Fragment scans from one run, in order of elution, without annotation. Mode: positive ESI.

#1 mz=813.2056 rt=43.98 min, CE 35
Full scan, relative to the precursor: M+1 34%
strong (>30%): 271.0614 519.2295 651.1969 663.1649 795.2828
medium (5-30%): 313.0061 403.1093 564.8136 609.3651 627.3875 645.2299 681.2047 776.8087
weak (<5%): 367.3292 565.4544

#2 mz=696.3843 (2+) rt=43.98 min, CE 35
strong (>30%): 650.2147 658.9399 659.5610 938.6003 946.5823 1075.6359
medium (5-30%): 240.0576 341.1276 454.1961 591.5026 645.2298 679.4302 687.5024 801.5331 818.5351 819.5692 947.7186 1051.7097 1052.8101 1076.7039 1203.7806 1204.8868

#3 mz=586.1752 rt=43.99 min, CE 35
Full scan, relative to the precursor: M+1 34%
strong (>30%): 456.3976 457.4000 541.3997 567.3333 568.3193
medium (5-30%): 215.0886 247.1001 320.1301 391.0883 406.3898 415.2255 423.3625 424.1480 439.4167 451.0732 521.3601 523.4839 526.1863 542.0617 549.4416 550.1214 569.2117

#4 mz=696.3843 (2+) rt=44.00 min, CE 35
strong (>30%): 650.3199 659.1625
medium (5-30%): 313.0953 340.9570 591.3295 645.3105 660.1081 678.3943 679.4141 687.7080 688.5089 818.5216 819.5367 938.5482 939.6274 946.6137 947.7119 1051.6401 1075.6575 1076.7256 1203.6704
weak (<5%): 317.3566

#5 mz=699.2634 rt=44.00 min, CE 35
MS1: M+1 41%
strong (>30%): 611.3217 655.2701
medium (5-30%): 407.3066 451.1733 523.2006 613.3176 661.1774 681.3158

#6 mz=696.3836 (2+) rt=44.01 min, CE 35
strong (>30%): 650.1638 659.1373 1075.6364
medium (5-30%): 341.1212 591.2932 645.2081 679.4608 687.6468 801.4938 818.5654 938.6817 946.5864 947.6688 1051.8119 1076.5979 1203.7783
weak (<5%): 313.0971 538.5516 593.7747 640.1247 678.4338 863.7478

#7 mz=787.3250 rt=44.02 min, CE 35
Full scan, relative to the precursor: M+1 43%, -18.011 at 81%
strong (>30%): 249.1557 769.2929
medium (5-30%): 411.2490 510.9622 727.2468 733.5026 738.5677 739.4034 751.5187
weak (<5%): 723.3069 742.5400 756.5169 770.2647

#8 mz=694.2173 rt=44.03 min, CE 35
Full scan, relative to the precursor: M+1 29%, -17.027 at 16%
strong (>30%): 443.1881 461.1161 479.0225
medium (5-30%): 205.0844 212.9259 230.8944 247.1692 252.9727 271.1494 273.0141 289.0769 339.1576 357.1167 393.0477 401.2843 417.2029 425.0618 496.8144 657.2551 661.3862 675.3371 676.2664

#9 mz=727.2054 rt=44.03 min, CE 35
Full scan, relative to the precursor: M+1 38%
strong (>30%): 271.1527 272.0616 433.0206 595.2136
medium (5-30%): 272.9248 301.0928 403.2299 549.2935 550.3985 551.4059 564.5966 565.3391 593.3989 594.3313 597.3759 598.2125 644.3053 682.2156 683.1575 691.2648 708.4576 709.4319

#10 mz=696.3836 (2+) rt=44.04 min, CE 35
strong (>30%): 650.2386 659.1940 1075.6595
medium (5-30%): 240.2098 341.1333 371.3680 591.3814 602.6963 645.3396 660.1141 679.3223 687.7833 801.5776 818.4793 819.6609 938.6415 939.6655 946.5694 947.6895 1051.7407 1076.6296 1203.9401

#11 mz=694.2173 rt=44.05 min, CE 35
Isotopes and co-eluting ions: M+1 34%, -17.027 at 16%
strong (>30%): 443.2028 461.1331 479.0724 675.2999
medium (5-30%): 205.1119 212.9966 231.0034 247.1838 271.1295 273.1233 289.1833 321.1036 339.1857 357.0010 375.0706 393.0927 411.1967 425.1360 643.3578 657.4380 658.5168 676.3627

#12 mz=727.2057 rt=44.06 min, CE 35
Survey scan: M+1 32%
strong (>30%): 271.1588 595.2269
medium (5-30%): 272.2062 301.2292 433.1141 457.4374 463.1036 528.3284 549.0337 549.9623 550.7853 551.4072 564.4147 565.4129 594.5165 597.4404 604.4901 682.2082 683.1188 705.5647 708.3987 709.4595

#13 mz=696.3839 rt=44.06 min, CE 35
strong (>30%): 650.2067 659.1362
medium (5-30%): 240.1691 317.1990 341.1274 371.3317 454.2574 591.3777 593.9177 602.6745 645.0433 678.3758 679.3497 687.7785
weak (<5%): 446.3760 651.1263

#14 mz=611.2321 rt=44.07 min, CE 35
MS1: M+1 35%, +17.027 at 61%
strong (>30%): 317.1692 567.0999 593.2216
medium (5-30%): 249.1799 271.2635 345.2027 411.2454 419.2536 424.9831 430.1876 434.2797 435.1913 479.1468 482.1327 537.2936 539.2320 548.4736 556.8548 564.6572 574.7392 592.1121 601.3430

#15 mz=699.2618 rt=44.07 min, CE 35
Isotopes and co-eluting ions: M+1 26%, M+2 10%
strong (>30%): 611.2777 613.3465 655.3763
medium (5-30%): 407.1964 451.2430 681.4953

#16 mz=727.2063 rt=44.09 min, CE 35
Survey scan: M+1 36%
strong (>30%): 271.0975 272.1830 595.2209
medium (5-30%): 273.1347 301.0721 388.2715 433.0452 465.1855 550.2334 558.1754 565.1924 594.2781 597.2756 599.8842 665.9446 677.1671 682.0231 683.4174 689.9849 690.9421 708.2700 709.3339

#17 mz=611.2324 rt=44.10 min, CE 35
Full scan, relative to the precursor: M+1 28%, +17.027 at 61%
strong (>30%): 592.3743 593.2878
medium (5-30%): 271.1981 288.2199 302.0790 317.2494 344.4229 395.1859 434.2171 435.2466 449.3071 471.1016 479.1705 487.2585 538.4290 539.0825 548.8206 557.0451 565.3697 566.2438 567.3210 601.4039

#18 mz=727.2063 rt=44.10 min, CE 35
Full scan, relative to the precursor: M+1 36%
strong (>30%): 271.1477 272.0878 551.3646 565.2141 566.2634 595.3615 599.0949 709.2379 710.4114
medium (5-30%): 273.0927 273.9843 301.2122 319.2809 544.4903 581.2575 593.3774 598.2944 619.2948 682.7975 683.8378 691.2612 692.2371

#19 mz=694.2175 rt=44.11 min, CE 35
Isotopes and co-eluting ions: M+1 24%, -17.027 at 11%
strong (>30%): 443.1146 461.1184 478.9695
medium (5-30%): 205.1243 212.9616 231.1020 247.1873 248.2448 271.1504 273.0439 289.2101 320.9741 339.1396 356.9747 393.1959 410.9969 425.1459 444.2333 462.2275 480.0640 497.0060 676.3922

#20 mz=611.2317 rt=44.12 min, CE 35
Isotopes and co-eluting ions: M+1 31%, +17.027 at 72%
strong (>30%): 592.5066 593.3408
medium (5-30%): 317.0994 333.0861 340.8564 344.7426 411.1966 435.4196 448.2472 449.1855 453.3129 471.1429 479.2360 524.7388 546.4599 548.5435 549.3692 559.3008 573.0374 574.7148 580.1734 582.5092

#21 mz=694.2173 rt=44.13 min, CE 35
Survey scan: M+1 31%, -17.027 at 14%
strong (>30%): 247.1222 443.1052 461.0605 478.9712
medium (5-30%): 205.0845 213.1201 231.0214 271.1461 272.9266 289.1577 338.9391 356.9579 374.9829 393.1649 411.1142 425.0840 444.1636 446.1165 462.1428 480.0593 497.0622 676.3890

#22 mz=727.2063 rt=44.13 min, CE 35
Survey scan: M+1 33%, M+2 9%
strong (>30%): 271.1146 273.2066 433.1515 565.1792 566.3491 595.0990 599.4363 709.5081 710.4743
medium (5-30%): 272.0158 434.2241 526.5254 550.0440 596.1561 598.0495 641.5653 653.6107 664.2219 671.1881 683.1494 684.1633 694.1259

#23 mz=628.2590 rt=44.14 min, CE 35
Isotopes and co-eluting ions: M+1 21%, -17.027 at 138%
strong (>30%): 447.3071 451.2826 583.3220 584.2543 609.3748 610.2312 610.9549
medium (5-30%): 406.9443 448.3399 465.3766 496.3038 498.0861 507.4912 542.2933 554.0923 555.3618 567.2829 574.8102 582.5344 592.3593 615.8004 618.5288

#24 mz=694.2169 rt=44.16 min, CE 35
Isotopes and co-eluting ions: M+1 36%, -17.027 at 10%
strong (>30%): 247.0463 289.1683 339.0402 442.9709 461.0191 479.0444
medium (5-30%): 205.0216 212.9664 231.0377 271.0654 273.0032 315.0472 320.9327 340.0713 357.0582 375.1314 393.0814 425.0093 444.1635 462.1510 480.1228 676.5425

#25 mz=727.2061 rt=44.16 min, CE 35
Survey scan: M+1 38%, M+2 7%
strong (>30%): 271.0771 272.1449 273.1144 463.1200 551.4223 565.3172 566.3296 595.0765 596.2677 599.5491 603.1355 709.4717 710.4994
medium (5-30%): 286.2262 459.0138 472.7337 548.4801 571.2408 607.1564 691.4995 695.3928 700.6210

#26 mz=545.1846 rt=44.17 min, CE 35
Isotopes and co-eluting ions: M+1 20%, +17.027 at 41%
strong (>30%): 526.7264 527.4283
medium (5-30%): 207.0966 249.0380 299.2677 303.2355 337.2343 351.3304 369.2877 383.2352 398.0116 413.2639 416.3954 424.2971 446.2256 483.4069 485.3956 501.7509 509.1543 521.9065 529.2148 536.4213

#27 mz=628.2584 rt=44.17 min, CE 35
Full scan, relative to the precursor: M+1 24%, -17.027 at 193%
strong (>30%): 407.2932 451.3461 583.3216 584.3527 609.4374 610.4914
medium (5-30%): 345.2183 362.8237 399.0715 430.4756 448.2166 452.3754 465.4133 536.9589 541.4960 554.4410 564.2695 566.2480 577.5513 591.4802 601.3524 611.4057

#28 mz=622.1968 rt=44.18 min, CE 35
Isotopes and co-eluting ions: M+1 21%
strong (>30%): 181.0118 205.1101 231.0159 246.9168 248.8038 289.2006 389.0114 393.1196 406.9887 442.0577 603.3512
medium (5-30%): 189.0502 261.0056 267.0901 303.0360 370.8956 375.0184 405.9050 446.1420 577.2529 586.2776 604.2322

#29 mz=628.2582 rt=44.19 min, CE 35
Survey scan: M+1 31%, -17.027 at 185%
strong (>30%): 407.2347 451.2792 567.2766 583.2452 584.1518 591.6382 609.5518 610.5339
medium (5-30%): 379.8456 425.0170 448.1480 452.2508 465.2256 495.1839 499.7669 504.1869 539.3213 580.3179 589.1031 592.4566 596.9040 611.3866

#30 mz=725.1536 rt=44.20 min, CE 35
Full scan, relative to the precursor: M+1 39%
strong (>30%): 271.1741
medium (5-30%): 549.2438 593.3127 681.2643 689.2730
weak (<5%): 565.1647 707.4820

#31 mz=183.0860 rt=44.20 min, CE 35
strong (>30%): 146.9968 165.0014
medium (5-30%): 129.0233
weak (<5%): 141.8854

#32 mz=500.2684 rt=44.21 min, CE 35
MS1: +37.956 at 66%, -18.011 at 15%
strong (>30%): 350.7234 482.2794
medium (5-30%): 153.0830 171.0313 188.8896 338.2906 361.1008 377.4241 379.0052 412.1431 427.3252 435.8192 436.7754 438.2078 454.2303 456.4007 457.3319 464.2094 480.5311 483.2159 487.9886 491.1296

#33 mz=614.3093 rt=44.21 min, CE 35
strong (>30%): 437.2892 467.4330 483.5139 485.2556 523.5974 548.7001 555.2016 559.8152 570.2380 595.3371 596.5110 597.6315 604.4597
medium (5-30%): 424.2642 438.3286 450.4196 502.9339 508.4124 568.4622 569.3505 578.2547 594.0930

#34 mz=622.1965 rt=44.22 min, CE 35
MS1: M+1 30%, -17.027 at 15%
strong (>30%): 205.0721 231.0603 247.0789 248.9906 289.1849 389.0145 393.1254 406.9556
medium (5-30%): 181.0912 189.0307 260.9493 271.1111 273.0290 302.8896 371.0768 375.2084 392.4625 411.1042 424.7379 442.0229 493.2260 603.4643

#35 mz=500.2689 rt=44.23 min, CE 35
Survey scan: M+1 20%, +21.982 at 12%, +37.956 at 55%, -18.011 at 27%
strong (>30%): 350.8127 482.3127 483.3871
medium (5-30%): 171.1424 188.9108 331.1373 338.3613 361.0945 371.3918 395.3228 427.0067 436.2217 438.3800 455.3973 456.2737 463.6923 464.3746 491.0152 491.8526
weak (<5%): 352.9817 394.1696 397.1553

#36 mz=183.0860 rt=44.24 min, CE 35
strong (>30%): 146.9585 164.9611
medium (5-30%): 128.9265
weak (<5%): 110.9716 141.9328

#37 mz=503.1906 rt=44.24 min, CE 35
strong (>30%): 311.2636 323.2051 485.2234
medium (5-30%): 161.1415 174.9029 179.0546 187.1284 291.0356 329.2482 341.2865 371.2634 428.3382 436.6884 438.7024 459.3081 467.2526 484.4360 491.0818 493.9128 494.6515
weak (<5%): 280.9734 415.0851

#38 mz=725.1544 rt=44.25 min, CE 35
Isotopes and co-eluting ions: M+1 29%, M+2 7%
strong (>30%): 271.0584
medium (5-30%): 549.2397 593.2270 681.2098 689.2573
weak (<5%): 565.2372 706.3670 707.3024

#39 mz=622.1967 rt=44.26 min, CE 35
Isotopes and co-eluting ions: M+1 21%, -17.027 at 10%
strong (>30%): 180.9718 205.0607 231.0084 247.1625 248.8067 289.0904 389.1153 393.1181 407.0433 442.1933
medium (5-30%): 213.0169 302.9213 370.8035 375.2706 410.6719 411.3475 424.8627 446.4155 577.4036 603.3517 604.0981 612.3863

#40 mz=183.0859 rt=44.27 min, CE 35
strong (>30%): 147.0455 164.9370
medium (5-30%): 128.9223

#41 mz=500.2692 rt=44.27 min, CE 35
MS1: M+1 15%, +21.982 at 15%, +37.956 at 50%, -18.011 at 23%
strong (>30%): 350.6606 482.3157
medium (5-30%): 171.1181 189.0407 251.2306 361.1899 366.1332 371.1912 427.6985 436.0852 437.4726 438.4137 448.1772 454.3246 456.1292 464.3676 471.9167 478.7113 483.0991 490.7629
weak (<5%): 356.7194 434.7422

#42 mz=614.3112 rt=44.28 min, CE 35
strong (>30%): 485.3054 539.7146 548.5891 549.3065 570.3932 594.7756 596.4129 597.2504
medium (5-30%): 307.0979 412.1353 431.0065 438.3486 452.2405 466.1647 467.4741 496.8275 516.0859 540.4048 576.8120 579.6140 586.3101 595.6735

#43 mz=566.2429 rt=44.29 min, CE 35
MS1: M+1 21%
strong (>30%): 225.0563
medium (5-30%): 184.1079 193.0043 211.1439 271.0907 272.1957 386.9724 433.0676 434.3671 548.3628
weak (<5%): 169.0260 547.6495

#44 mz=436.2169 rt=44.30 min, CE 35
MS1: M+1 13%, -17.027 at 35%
strong (>30%): 135.0585 248.9793 383.0766 391.1370 401.0118 417.1989 418.3566 427.2873
medium (5-30%): 153.1419 274.1430 279.2544 347.1478 362.9588 365.2689 370.9332 389.4061 390.2989 398.4735 399.3656 407.1212 408.3356 419.1747

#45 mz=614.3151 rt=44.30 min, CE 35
strong (>30%): 595.5716 596.3354
medium (5-30%): 234.2438 253.0721 272.0565 328.9929 428.3409 457.2287 466.3776 467.3867 484.6681 485.3502 530.9471 539.2741 548.8012 549.6199 550.9573 552.2643 578.3339 583.4769 597.3006 604.1035

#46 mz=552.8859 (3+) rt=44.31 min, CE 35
strong (>30%): 343.0158 375.2377 423.2283 432.3005 450.4005 478.8381 487.8835 506.6296 534.2993 535.3091 543.6254 830.6401
medium (5-30%): 211.0683 303.2920 345.0032 355.1880 373.0821 419.1702 479.7024 504.3078 516.3588 796.4499

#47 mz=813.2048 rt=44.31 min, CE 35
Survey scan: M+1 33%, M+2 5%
strong (>30%): 271.1150 519.1747 520.1658 645.3292 651.2020 663.3043 664.3404 681.2748 795.2437 796.2101
medium (5-30%): 272.1242 313.3058 627.2199 637.8658 646.2781 652.1768 675.4114 682.3936 749.4770 759.1998 777.2462 778.4123

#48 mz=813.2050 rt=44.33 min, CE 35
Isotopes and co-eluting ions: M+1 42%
strong (>30%): 271.1423 519.1965 645.4307 651.2252 663.2775 795.2989
medium (5-30%): 403.2760 433.1948 591.2758 609.3122 627.1074 644.8095 681.2823 759.2956 777.3460 794.2349
weak (<5%): 313.2046

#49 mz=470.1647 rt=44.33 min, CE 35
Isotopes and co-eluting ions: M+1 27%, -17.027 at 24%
strong (>30%): 313.0222 452.3893
medium (5-30%): 169.0258 203.0068 231.2307 295.0234 303.0077 307.2068 396.2420 399.0784 411.2343 416.3907 425.3913 430.8643 434.2652 435.1425 451.2623 453.3132 461.0884 461.9023
weak (<5%): 241.2204 290.3399

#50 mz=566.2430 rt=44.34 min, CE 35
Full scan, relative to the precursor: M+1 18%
strong (>30%): 225.0953
medium (5-30%): 184.0858 193.1074 211.0415 271.1166 272.1553 325.0608 434.2062 548.2966
weak (<5%): 176.9410 369.4285 433.2283 547.4409

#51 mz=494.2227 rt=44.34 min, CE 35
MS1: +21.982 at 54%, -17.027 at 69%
strong (>30%): 332.2718 429.3376 458.5163 459.2675 476.3055 477.3223
medium (5-30%): 228.9697 305.3291 316.3052 365.3564 407.2981 416.6906 420.8042 432.1692 434.2921 435.4704 440.7243 447.2335 448.3285 450.3528 472.0843 484.7085

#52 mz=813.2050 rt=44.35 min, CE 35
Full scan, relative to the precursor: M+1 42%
strong (>30%): 271.0605 272.2047 519.1439 520.2455 651.1250 652.2754 663.1288 664.1976 795.1792 796.3120
medium (5-30%): 314.3182 403.1860 433.0392 475.3127 476.2554 628.4367 645.3516 646.3421 681.0986 682.1906 756.3089 778.2664

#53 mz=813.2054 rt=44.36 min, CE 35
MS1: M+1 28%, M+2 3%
strong (>30%): 271.1736 519.1719 651.2509 663.2503 795.2335
medium (5-30%): 403.1751 433.1329 565.3629 627.3352 645.3297 681.2014 777.2919
weak (<5%): 313.2699 727.2662

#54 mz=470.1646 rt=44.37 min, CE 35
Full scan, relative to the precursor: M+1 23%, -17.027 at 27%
strong (>30%): 313.0737 452.4906
medium (5-30%): 150.8997 303.2455 341.3181 424.5172 451.2275 461.2339
weak (<5%): 367.0354 399.1995 416.2160 423.2679 425.3038 438.6825

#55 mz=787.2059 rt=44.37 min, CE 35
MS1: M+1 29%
strong (>30%): 287.1220 339.2716 449.1804 624.7656 769.3242
medium (5-30%): 329.0635 334.0749 395.1085 430.6913 431.4221 448.4739 463.4310 540.6686 573.4264 589.1552 607.3748 656.3856 707.4968 717.0987 751.2353 759.9234 768.4933

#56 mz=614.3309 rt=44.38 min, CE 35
strong (>30%): 451.8163 595.8241 596.4282 604.6541
medium (5-30%): 234.0141 303.2017 460.2261 467.1830 477.8973 485.3098 494.4399 511.3042 524.7507 525.3734 532.8430 533.5997 539.6360 568.1916 569.0472 571.3419 597.5112 605.9722

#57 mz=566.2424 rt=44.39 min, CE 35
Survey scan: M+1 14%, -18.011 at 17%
strong (>30%): 225.1124 548.3781
medium (5-30%): 184.1732 193.1007 271.0977 272.1121 324.9307 350.9863 433.1324 434.2936 547.5063
weak (<5%): 211.1978 252.2368 253.1840 387.1039 437.2618 505.3780 529.1000 557.2873

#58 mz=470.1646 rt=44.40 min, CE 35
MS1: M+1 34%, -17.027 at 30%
strong (>30%): 313.0261 451.2236 452.4092
medium (5-30%): 151.0519 168.9857 221.0635 294.8260 303.2311 304.2851 308.2228 312.2379 340.7275 434.1532 453.5171 461.0269
weak (<5%): 381.2942 406.1249 423.4792

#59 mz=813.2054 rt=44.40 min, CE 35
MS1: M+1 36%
strong (>30%): 271.0777 519.1453 651.2213
medium (5-30%): 433.2002 565.2490 663.2996 681.3001 795.3728
weak (<5%): 645.1679

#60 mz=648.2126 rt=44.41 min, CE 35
strong (>30%): 448.7102 518.6746 582.1351 629.2747 630.4157
medium (5-30%): 395.0109 433.5197 459.3138 467.0480 484.6680 501.2932 565.2200 573.5567 577.0683 583.8232 602.0894 603.3574 607.3692 612.3918 615.3491 616.6169 636.4235

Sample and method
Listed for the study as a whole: Petroselinum crispum, blank sample
Mass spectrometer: LTQ-FT (Thermo Fisher Scientific)
This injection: organism: Petroselinum crispum; treatment: cultivation shelf grown; tissue: root; cultivar: Paramount
Project: LC-MS analysis of parsley
